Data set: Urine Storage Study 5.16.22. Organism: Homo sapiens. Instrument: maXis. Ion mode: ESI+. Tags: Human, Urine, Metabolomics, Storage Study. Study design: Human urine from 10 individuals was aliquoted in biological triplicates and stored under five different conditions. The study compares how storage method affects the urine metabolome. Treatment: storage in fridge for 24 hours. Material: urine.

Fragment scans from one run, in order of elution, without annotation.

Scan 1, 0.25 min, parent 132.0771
mass = 68.025; 71.061; 72.063; 85.052; 88.089; 90.056; 113.083; 114.080; 130.107
height = 30; 100; 7; 33; 9; 4; 20; 4; 5

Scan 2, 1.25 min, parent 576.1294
mass = 130.050; 174.024; 192.035; 210.045; 218.012; 228.054; 236.025; 254.035; 272.044; 287.104; 309.143; 327.101; 345.111; 353.081; 371.090; 397.073; 415.082; 416.085
height = 10; 26; 23; 35; 21; 26; 56; 100; 38; 14; 10; 31; 27; 9; 9; 55; 91; 15

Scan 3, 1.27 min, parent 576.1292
mass = 174.022; 192.033; 210.044; 218.013; 228.055; 236.024; 254.035; 255.040; 272.044; 287.100; 309.090; 327.099; 345.115; 371.090; 397.069; 398.068; 415.080; 416.086
height = 16; 25; 33; 31; 28; 42; 100; 8; 24; 11; 8; 27; 16; 18; 35; 7; 69; 15

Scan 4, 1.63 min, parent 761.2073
mass = 232.987; 287.101; 288.105; 309.082; 310.085
height = 6; 100; 18; 15; 3

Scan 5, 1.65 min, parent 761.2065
mass = 232.986; 270.079; 287.101; 288.106; 309.084
height = 13; 4; 100; 24; 24

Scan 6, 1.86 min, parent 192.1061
mass = 69.071; 73.064; 83.064; 97.066; 105.033; 110.071; 123.044; 128.049; 138.067; 146.061; 175.080
height = 10; 4; 7; 3; 13; 17; 9; 5; 100; 7; 6

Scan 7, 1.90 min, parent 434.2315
mass = 97.065; 115.075; 130.050; 175.080; 176.082; 177.076; 192.108; 193.112; 195.088; 232.985
height = 10; 29; 7; 100; 10; 9; 20; 6; 4; 4

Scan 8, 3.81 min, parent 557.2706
mass = 107.051; 117.071; 157.066; 199.148; 227.143; 239.181; 245.154; 257.191; 258.193; 271.207; 285.185; 286.186; 289.092; 303.197; 304.202; 321.209; 331.226; 379.245
height = 11; 11; 11; 19; 21; 42; 22; 100; 26; 12; 66; 11; 10; 94; 26; 11; 29; 29

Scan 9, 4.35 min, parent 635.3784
mass = 145.089; 148.071; 153.127; 231.142; 232.143; 248.170; 255.142; 309.169; 329.185; 330.187; 335.178; 367.209; 402.310; 457.335; 474.265
height = 3; 4; 5; 30; 3; 5; 4; 7; 100; 29; 3; 7; 17; 3; 7

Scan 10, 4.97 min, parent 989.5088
mass = 255.211; 273.222; 274.225; 301.217; 319.228; 320.231
height = 4; 15; 3; 12; 100; 22

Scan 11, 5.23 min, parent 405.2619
mass = 119.086; 231.139; 405.262
height = 11; 8; 100

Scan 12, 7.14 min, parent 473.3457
mass = 127.076; 473.343
height = 4; 100

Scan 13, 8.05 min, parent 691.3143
mass = 691.233; 691.314; 691.459
height = 3; 100; 3

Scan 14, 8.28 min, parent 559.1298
mass = 543.439; 559.130
height = 4; 100

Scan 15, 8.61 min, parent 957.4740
mass = 321.136; 573.251; 957.477
height = 5; 5; 100

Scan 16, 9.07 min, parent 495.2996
mass = 123.041; 197.084; 235.146; 493.316; 495.302
height = 5; 4; 4; 24; 100

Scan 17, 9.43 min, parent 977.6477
mass = 415.177; 416.180; 471.238; 472.242; 527.300; 528.301; 563.227; 581.233; 582.240; 619.290; 637.299; 638.302; 675.355; 693.361; 694.361; 731.416; 732.422; 749.423
height = 88; 24; 100; 32; 96; 34; 24; 35; 17; 17; 28; 18; 27; 24; 12; 20; 12; 24

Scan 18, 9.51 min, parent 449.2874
mass = 123.084; 191.066; 291.158; 337.158; 389.296; 447.336; 449.288
height = 4; 3; 3; 3; 4; 5; 100

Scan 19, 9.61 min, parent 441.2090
mass = 121.063; 123.043; 137.057; 137.097; 177.090; 181.088; 193.087; 197.081; 209.080; 219.134; 253.108; 267.120; 279.118; 439.213
height = 67; 100; 33; 30; 42; 67; 41; 49; 77; 28; 28; 48; 30; 39

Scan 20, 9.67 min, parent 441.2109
mass = 114.067; 121.063; 137.060; 168.992; 177.089; 181.087; 197.082; 209.078; 211.099; 237.110; 251.130; 439.231
height = 35; 29; 32; 31; 45; 44; 31; 51; 30; 100; 31; 57

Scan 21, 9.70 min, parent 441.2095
mass = 89.062; 114.071; 121.065; 123.042; 125.018; 165.089; 179.069; 181.082; 197.079; 207.062; 209.081; 219.103; 223.098; 235.131; 237.109; 251.128; 255.121; 439.235
height = 31; 32; 32; 100; 31; 37; 29; 56; 36; 30; 42; 29; 33; 37; 41; 35; 49; 39

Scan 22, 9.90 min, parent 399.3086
mass = 100.076; 121.066; 123.041; 133.082; 165.094; 193.081; 195.100; 197.079; 217.107; 338.346; 399.307
height = 5; 16; 15; 5; 7; 6; 8; 14; 5; 5; 100

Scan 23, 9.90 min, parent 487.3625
mass = 123.042; 137.059; 181.083; 197.079; 209.079; 235.091; 307.154; 487.360
height = 10; 7; 4; 5; 6; 4; 7; 100

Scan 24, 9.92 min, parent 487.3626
mass = 137.059; 181.088; 209.081; 269.137; 279.127; 283.116; 485.263; 485.331; 487.362
height = 6; 5; 8; 5; 4; 5; 4; 4; 100

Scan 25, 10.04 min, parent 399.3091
mass = 121.066; 123.043; 164.078; 165.094; 193.084; 195.100; 209.079; 223.095; 237.112; 267.125; 397.291; 399.308
height = 6; 12; 6; 7; 6; 5; 9; 5; 7; 7; 6; 100

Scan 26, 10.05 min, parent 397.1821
mass = 95.087; 100.080; 121.062; 123.040; 165.095; 181.085; 191.181; 193.083; 195.099; 207.100; 209.078; 237.105; 251.088; 267.121; 379.312
height = 34; 44; 39; 100; 49; 56; 36; 35; 47; 36; 81; 33; 44; 66; 57

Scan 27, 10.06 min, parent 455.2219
mass = 123.042; 137.057; 139.075; 179.073; 197.078; 209.076; 237.106; 251.087; 255.119; 263.160; 267.125; 295.153; 339.139; 453.212; 453.250; 455.226
height = 100; 74; 50; 44; 52; 72; 77; 51; 70; 47; 54; 68; 46; 61; 48; 69

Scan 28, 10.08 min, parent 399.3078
mass = 109.100; 121.066; 123.041; 165.089; 197.078; 209.083; 217.109; 227.129; 237.109; 267.121; 397.232; 399.309
height = 5; 13; 10; 5; 5; 10; 4; 7; 7; 5; 5; 100

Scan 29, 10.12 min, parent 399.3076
mass = 97.066; 97.101; 121.061; 123.041; 147.080; 165.092; 207.103; 209.077; 211.092; 267.121; 309.134; 338.344; 399.307
height = 5; 6; 6; 8; 6; 10; 6; 8; 7; 8; 5; 6; 100

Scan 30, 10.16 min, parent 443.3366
mass = 111.080; 123.042; 181.086; 197.081; 209.078; 237.109; 255.121; 271.118; 315.173; 443.335
height = 5; 9; 6; 4; 6; 8; 3; 4; 4; 100
